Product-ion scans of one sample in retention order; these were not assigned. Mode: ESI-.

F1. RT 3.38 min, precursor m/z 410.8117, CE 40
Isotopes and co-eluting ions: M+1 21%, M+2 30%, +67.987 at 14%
(221.279, 100)|(136.909, 62)|(315.864, 27)|
(253.996, 25)|(152.861, 24)|(111.122, 23)|
(90.024, 21)

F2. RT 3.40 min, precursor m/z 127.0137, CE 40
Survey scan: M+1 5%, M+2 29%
(127.014, 100)|(86.023, 11)|(100.040, 6)|
(71.013, 5)|(85.028, 5)|(99.008, 4)|
(112.015, 4)|(76.107, 3)

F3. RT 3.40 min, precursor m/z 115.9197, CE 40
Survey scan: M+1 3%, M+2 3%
(115.920, 100)|(99.925, 98)|(73.028, 2)|
(100.925, 1)

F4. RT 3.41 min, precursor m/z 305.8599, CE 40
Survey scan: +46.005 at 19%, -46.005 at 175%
(218.960, 100)|(218.987, 82)|(247.807, 33)|
(81.041, 21)

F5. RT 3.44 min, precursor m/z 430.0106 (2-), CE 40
(78.958, 100)|(218.720, 28)|(224.807, 28)|
(231.972, 17)|(396.846, 17)|(213.619, 16)|
(182.447, 16)|(137.170, 16)|(271.452, 15)|
(122.678, 15)|(63.815, 15)

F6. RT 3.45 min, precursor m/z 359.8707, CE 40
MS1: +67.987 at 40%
(224.801, 100)|(225.605, 53)|(224.825, 50)|
(219.463, 44)|(218.301, 43)

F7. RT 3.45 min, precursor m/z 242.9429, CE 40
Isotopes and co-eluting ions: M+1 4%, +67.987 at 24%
(174.955, 100)|(146.960, 72)|(118.965, 15)|
(116.927, 10)

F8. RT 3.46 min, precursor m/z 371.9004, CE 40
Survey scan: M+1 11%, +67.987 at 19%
(235.926, 100)|(223.717, 82)|(103.919, 49)|
(116.236, 39)|(156.168, 37)|(85.623, 32)

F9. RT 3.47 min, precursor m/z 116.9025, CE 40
(99.925, 100)|(100.925, 9)

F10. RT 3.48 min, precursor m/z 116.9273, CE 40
(116.928, 100)|(99.925, 18)|(100.925, 2)

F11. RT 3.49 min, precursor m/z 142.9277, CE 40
(75.007, 100)|(56.787, 17)|(70.265, 17)|
(62.855, 15)

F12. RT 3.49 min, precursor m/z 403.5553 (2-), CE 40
(267.234, 100)|(220.698, 78)|(78.958, 73)|
(134.046, 21)|(56.730, 15)|(76.633, 14)|
(116.425, 13)|(98.113, 12)|(57.681, 12)

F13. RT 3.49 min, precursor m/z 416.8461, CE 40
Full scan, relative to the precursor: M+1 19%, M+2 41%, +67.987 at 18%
(224.807, 100)|(99.924, 80)|(218.841, 75)|
(221.133, 65)|(224.786, 64)|(251.148, 57)|
(72.961, 57)|(212.143, 55)|(55.074, 51)

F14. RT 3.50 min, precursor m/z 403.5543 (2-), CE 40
(78.958, 100)|(267.232, 84)|(223.702, 37)|
(134.046, 30)|(79.514, 16)|(745.636, 16)|
(244.960, 14)|(519.526, 14)|(245.394, 13)|
(127.425, 13)

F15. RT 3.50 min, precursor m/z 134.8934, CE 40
(134.893, 100)|(99.924, 4)|(75.007, 3)|
(87.007, 1)

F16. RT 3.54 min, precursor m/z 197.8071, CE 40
(162.838, 100)|(197.807, 79)|(103.919, 46)|
(160.841, 38)|(122.893, 23)|(123.901, 10)|
(141.911, 9)|(169.906, 9)|(142.946, 7)|
(98.955, 5)|(87.924, 4)|(114.950, 4)|
(108.914, 4)|(170.941, 3)|(108.934, 3)|
(154.946, 3)|(153.912, 3)|(61.987, 2)

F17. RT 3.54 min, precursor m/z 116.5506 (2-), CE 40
(99.925, 100)

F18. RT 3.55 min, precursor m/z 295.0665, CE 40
(221.164, 100)|(282.831, 83)|(158.977, 43)|
(283.836, 23)|(229.235, 23)|(146.840, 21)|
(108.962, 19)|(107.041, 19)

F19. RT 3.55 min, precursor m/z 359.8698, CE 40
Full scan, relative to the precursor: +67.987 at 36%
(219.225, 100)|(219.200, 44)|(273.839, 25)|
(133.154, 19)|(137.994, 17)|(91.890, 17)

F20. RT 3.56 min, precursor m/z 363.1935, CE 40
(99.925, 100)|(221.799, 90)|(227.202, 83)|
(202.928, 42)|(310.346, 34)

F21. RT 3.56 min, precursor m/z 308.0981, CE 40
(103.919, 100)|(219.922, 98)|(243.879, 96)|
(261.891, 93)|(87.924, 44)|(87.008, 42)|
(183.913, 41)|(181.896, 31)|(175.850, 31)|
(249.812, 25)|(217.860, 25)|(173.871, 21)|
(263.864, 20)|(257.914, 19)|(177.864, 16)|
(193.860, 15)|(289.883, 15)|(189.867, 14)

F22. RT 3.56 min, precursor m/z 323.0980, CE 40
(218.831, 100)|(174.954, 28)|(146.959, 22)|
(99.925, 13)|(73.066, 13)|(219.846, 12)|
(88.105, 12)

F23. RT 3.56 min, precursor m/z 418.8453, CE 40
(224.804, 100)|(399.666, 78)|(218.808, 69)|
(200.738, 56)|(105.409, 51)|(135.619, 51)|
(192.417, 50)|(89.585, 50)

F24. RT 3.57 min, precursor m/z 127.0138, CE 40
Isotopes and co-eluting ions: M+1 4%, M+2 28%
(127.013, 100)|(86.024, 7)|(99.880, 5)|
(100.039, 4)|(99.008, 4)|(71.013, 4)|
(85.028, 4)

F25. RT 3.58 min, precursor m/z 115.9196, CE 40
(115.920, 100)|(99.925, 100)|(73.028, 2)|
(100.925, 1)

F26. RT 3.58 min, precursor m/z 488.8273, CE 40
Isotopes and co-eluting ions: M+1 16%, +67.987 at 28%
(352.855, 100)|(397.047, 75)|(141.187, 73)|
(67.051, 72)|(78.053, 65)

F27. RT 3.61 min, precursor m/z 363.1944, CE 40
(99.925, 100)|(227.201, 28)|(224.799, 27)|
(115.920, 27)|(202.928, 26)|(158.937, 22)|
(55.914, 15)

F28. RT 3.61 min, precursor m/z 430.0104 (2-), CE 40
(78.958, 100)|(221.087, 50)|(840.048, 15)|
(428.095, 15)|(144.930, 14)|(777.886, 14)|
(196.936, 13)|(76.714, 13)|(69.428, 12)|
(100.796, 12)

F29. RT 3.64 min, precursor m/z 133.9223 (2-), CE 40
(221.556, 100)|(107.035, 88)|(116.919, 87)|
(75.007, 79)|(99.924, 45)|(202.695, 28)|
(130.746, 25)|(223.399, 25)|(80.002, 25)|
(50.827, 24)

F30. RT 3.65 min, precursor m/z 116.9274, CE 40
(116.928, 100)|(99.925, 18)|(100.925, 2)

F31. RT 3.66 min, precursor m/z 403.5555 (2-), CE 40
(267.232, 100)|(219.217, 88)|(78.958, 82)|
(219.243, 24)|(308.586, 20)|(152.994, 20)|
(600.311, 18)|(293.108, 16)|(68.591, 15)|
(197.200, 15)|(116.311, 12)

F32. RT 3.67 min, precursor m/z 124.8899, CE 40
(124.891, 100)|(55.029, 39)|(69.033, 38)|
(97.028, 35)|(82.029, 32)

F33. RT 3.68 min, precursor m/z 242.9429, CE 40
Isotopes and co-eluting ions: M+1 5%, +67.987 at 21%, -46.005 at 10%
(174.955, 100)|(146.960, 76)|(223.017, 19)|
(118.965, 18)|(50.911, 6)

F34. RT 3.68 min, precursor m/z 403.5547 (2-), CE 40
(267.232, 100)|(78.958, 83)|(221.570, 54)|
(243.880, 22)|(550.730, 16)|(107.084, 16)|
(74.633, 15)

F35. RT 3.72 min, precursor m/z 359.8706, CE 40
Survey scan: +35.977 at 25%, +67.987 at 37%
(221.723, 100)|(291.884, 55)|(64.717, 27)|
(51.405, 26)|(91.146, 24)

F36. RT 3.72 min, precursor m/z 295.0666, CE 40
(282.831, 100)|(224.809, 77)|(158.978, 51)|
(224.787, 50)|(266.833, 45)

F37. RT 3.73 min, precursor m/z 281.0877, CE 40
(150.041, 100)|(164.930, 68)|(103.919, 58)|
(224.810, 41)|(253.955, 35)|(133.015, 32)|
(181.897, 30)|(263.837, 28)|(235.945, 27)|
(262.893, 27)|(224.789, 25)|(183.157, 21)

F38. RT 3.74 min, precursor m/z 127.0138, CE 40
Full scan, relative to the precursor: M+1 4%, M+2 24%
(127.014, 100)|(86.024, 12)|(100.039, 10)|
(71.013, 5)|(76.104, 5)

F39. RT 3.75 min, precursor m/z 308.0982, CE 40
(103.919, 100)|(261.890, 89)|(243.880, 83)|
(87.924, 44)|(87.008, 39)|(217.861, 38)|
(183.912, 37)|(249.811, 33)|(193.860, 33)|
(181.897, 29)|(224.799, 25)|(195.876, 21)|
(175.849, 20)|(263.863, 20)|(177.866, 17)|
(243.856, 17)|(173.870, 16)|(271.922, 16)

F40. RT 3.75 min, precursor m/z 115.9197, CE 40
(115.920, 100)|(99.925, 100)|(73.028, 2)|
(99.945, 2)|(100.925, 1)

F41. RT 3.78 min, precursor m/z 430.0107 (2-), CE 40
(78.958, 100)|(221.165, 86)|(727.543, 21)|
(837.414, 20)|(647.284, 18)|(61.347, 17)|
(577.293, 17)|(79.730, 16)|(100.039, 16)|
(142.262, 15)

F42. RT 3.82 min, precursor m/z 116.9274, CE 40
(116.928, 100)|(99.925, 17)|(100.925, 1)

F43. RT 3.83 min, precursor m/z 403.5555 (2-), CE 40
(267.233, 100)|(78.958, 80)|(220.709, 65)|
(220.735, 25)|(134.046, 21)|(152.994, 20)|
(243.880, 19)|(403.557, 17)|(768.373, 16)|
(103.425, 14)|(57.587, 14)|(514.769, 13)|
(225.495, 13)|(92.223, 12)|(254.453, 12)|
(151.214, 11)

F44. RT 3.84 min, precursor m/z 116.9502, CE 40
(99.925, 100)|(100.925, 11)|(116.948, 8)

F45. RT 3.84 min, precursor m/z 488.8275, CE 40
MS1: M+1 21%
(219.236, 100)|(219.210, 29)|(91.407, 19)|
(83.447, 16)|(84.360, 16)|(54.015, 15)

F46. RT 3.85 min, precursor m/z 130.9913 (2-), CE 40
(115.920, 100)|(219.417, 48)|(87.044, 48)|
(219.390, 47)|(130.992, 27)|(113.925, 27)|
(112.572, 15)|(57.781, 14)|(59.013, 14)|
(94.297, 11)|(97.577, 10)

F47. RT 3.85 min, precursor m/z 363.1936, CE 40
(227.201, 100)|(99.925, 91)|(202.927, 36)|
(313.214, 26)|(344.862, 24)|(115.920, 23)|
(352.970, 23)|(120.974, 22)|(155.965, 20)

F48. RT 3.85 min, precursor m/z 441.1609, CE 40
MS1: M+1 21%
(221.567, 100)|(365.213, 28)|(230.658, 27)|
(93.936, 26)|(275.934, 25)|(58.284, 24)

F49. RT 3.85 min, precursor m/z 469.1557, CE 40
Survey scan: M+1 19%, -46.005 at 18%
(224.802, 100)|(429.511, 63)|(168.052, 59)|
(62.059, 50)

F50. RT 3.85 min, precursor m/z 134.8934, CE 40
(134.893, 100)|(75.008, 5)|(99.924, 5)|
(87.007, 1)

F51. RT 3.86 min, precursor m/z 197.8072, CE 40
(162.838, 100)|(197.807, 71)|(103.919, 49)|
(160.841, 39)|(122.893, 21)|(141.912, 11)|
(123.901, 10)|(169.907, 8)|(142.945, 7)|
(98.955, 5)|(87.924, 5)|(108.934, 4)|
(114.950, 4)|(170.940, 4)|(108.913, 3)|
(154.945, 2)|(126.950, 2)|(61.987, 2)

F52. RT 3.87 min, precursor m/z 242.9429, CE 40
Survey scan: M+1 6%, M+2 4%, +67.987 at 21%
(174.955, 100)|(146.960, 76)|(118.965, 19)|
(122.894, 10)|(216.028, 7)|(59.907, 6)|
(56.028, 6)

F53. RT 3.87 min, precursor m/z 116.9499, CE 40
(99.925, 100)|(100.925, 10)

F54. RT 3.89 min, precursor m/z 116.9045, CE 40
(99.925, 100)|(100.925, 9)|(116.903, 7)

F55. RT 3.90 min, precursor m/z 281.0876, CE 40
(103.919, 100)|(263.843, 97)|(150.042, 83)|
(106.142, 57)|(135.963, 56)|(207.770, 51)|
(122.089, 46)

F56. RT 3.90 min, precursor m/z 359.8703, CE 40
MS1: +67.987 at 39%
(224.810, 100)|(224.788, 97)|(273.837, 71)|
(321.903, 64)|(170.120, 64)|(114.040, 60)|
(168.791, 59)|(95.130, 59)|(257.282, 58)|
(197.910, 56)|(131.153, 55)

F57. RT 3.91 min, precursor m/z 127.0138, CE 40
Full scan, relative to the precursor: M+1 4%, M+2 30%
(127.014, 100)|(86.023, 10)|(99.008, 6)|
(71.012, 5)|(100.039, 5)|(100.059, 4)

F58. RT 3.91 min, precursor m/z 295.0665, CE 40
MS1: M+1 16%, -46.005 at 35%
(282.831, 100)|(158.977, 52)|(250.841, 36)|
(283.833, 33)|(98.982, 30)

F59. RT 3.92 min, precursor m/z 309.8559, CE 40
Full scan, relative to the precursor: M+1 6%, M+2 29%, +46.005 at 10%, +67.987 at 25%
(220.148, 100)|(197.876, 38)|(103.919, 35)|
(89.925, 23)|(174.956, 18)|(162.867, 17)|
(90.932, 16)|(146.961, 15)|(206.801, 15)|
(193.844, 15)|(299.936, 14)|(179.865, 13)

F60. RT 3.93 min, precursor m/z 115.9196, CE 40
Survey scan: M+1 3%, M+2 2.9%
(115.920, 100)|(99.925, 99)|(73.028, 2)|
(100.925, 1)

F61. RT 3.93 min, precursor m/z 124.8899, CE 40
(124.892, 100)|(69.034, 50)|(55.029, 38)|
(105.863, 32)|(91.033, 32)|(93.996, 30)

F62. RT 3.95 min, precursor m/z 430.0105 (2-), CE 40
(219.072, 100)|(78.958, 96)|(72.640, 16)|
(159.754, 16)|(254.023, 15)|(67.273, 15)

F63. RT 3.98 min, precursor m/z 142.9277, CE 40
(75.008, 100)|(113.925, 27)|(99.045, 19)|
(59.219, 17)|(138.315, 16)|(90.244, 16)

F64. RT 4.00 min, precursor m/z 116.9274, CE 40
(116.928, 100)|(99.925, 17)|(100.925, 2)

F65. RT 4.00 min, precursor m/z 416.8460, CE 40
(220.272, 100)|(331.443, 20)|(260.815, 19)|
(159.395, 17)|(85.250, 17)|(150.542, 17)|
(84.373, 15)

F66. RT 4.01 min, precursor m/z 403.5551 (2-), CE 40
(78.958, 100)|(267.232, 94)|(221.583, 79)|
(134.046, 35)|(152.995, 23)|(178.272, 17)|
(142.400, 16)|(365.061, 16)|(56.855, 16)|
(231.912, 16)|(234.662, 15)|(56.038, 15)|
(99.312, 15)|(64.163, 14)

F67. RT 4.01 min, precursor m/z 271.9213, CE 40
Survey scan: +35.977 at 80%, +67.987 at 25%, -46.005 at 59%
(220.011, 100)|(225.916, 16)|(103.919, 15)|
(89.528, 15)|(55.181, 14)

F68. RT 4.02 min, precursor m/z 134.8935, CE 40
(134.893, 100)|(75.008, 4)|(99.925, 4)|
(87.007, 1)

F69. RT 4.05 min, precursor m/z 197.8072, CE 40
(162.838, 100)|(197.807, 79)|(103.919, 41)|
(160.841, 36)|(122.893, 19)|(123.901, 9)|
(141.911, 8)|(169.907, 8)|(142.945, 6)|
(98.956, 5)|(87.924, 5)|(114.950, 4)|
(170.941, 3)|(108.914, 3)|(108.934, 3)|
(113.954, 2)|(61.987, 2)|(141.949, 2)

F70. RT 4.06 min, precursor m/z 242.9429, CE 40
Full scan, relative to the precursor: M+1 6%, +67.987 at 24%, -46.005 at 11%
(174.955, 100)|(146.960, 81)|(118.965, 17)|
(141.128, 6)|(66.069, 5)

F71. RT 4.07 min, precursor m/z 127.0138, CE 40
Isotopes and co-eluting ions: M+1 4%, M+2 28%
(127.014, 100)|(86.024, 12)|(99.007, 11)|
(100.040, 6)|(85.028, 5)

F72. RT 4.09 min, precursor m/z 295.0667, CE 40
(282.831, 100)|(250.839, 45)|(158.978, 45)|
(224.798, 45)|(267.197, 33)|(55.018, 32)

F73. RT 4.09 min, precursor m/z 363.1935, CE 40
(220.180, 100)|(99.924, 51)|(227.201, 42)|
(202.928, 29)|(316.873, 19)|(235.199, 13)

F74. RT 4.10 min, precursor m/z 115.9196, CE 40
(115.920, 100)|(99.925, 99)|(73.028, 1)|
(99.945, 1)|(100.925, 1)

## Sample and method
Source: Edwardsiella tarda
Mass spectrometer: Agilent 6470A
Sample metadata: treatment: exogenous L-arginine; time: 5 h; strain: ATCC 15947; material: Bacterial cells; medium: M9 minimal medium; chromatography: Normal phase; Agilent ZORBAX Eclipse Plus C18 (100 x 2.1 mm, 3.5 µm)
Title: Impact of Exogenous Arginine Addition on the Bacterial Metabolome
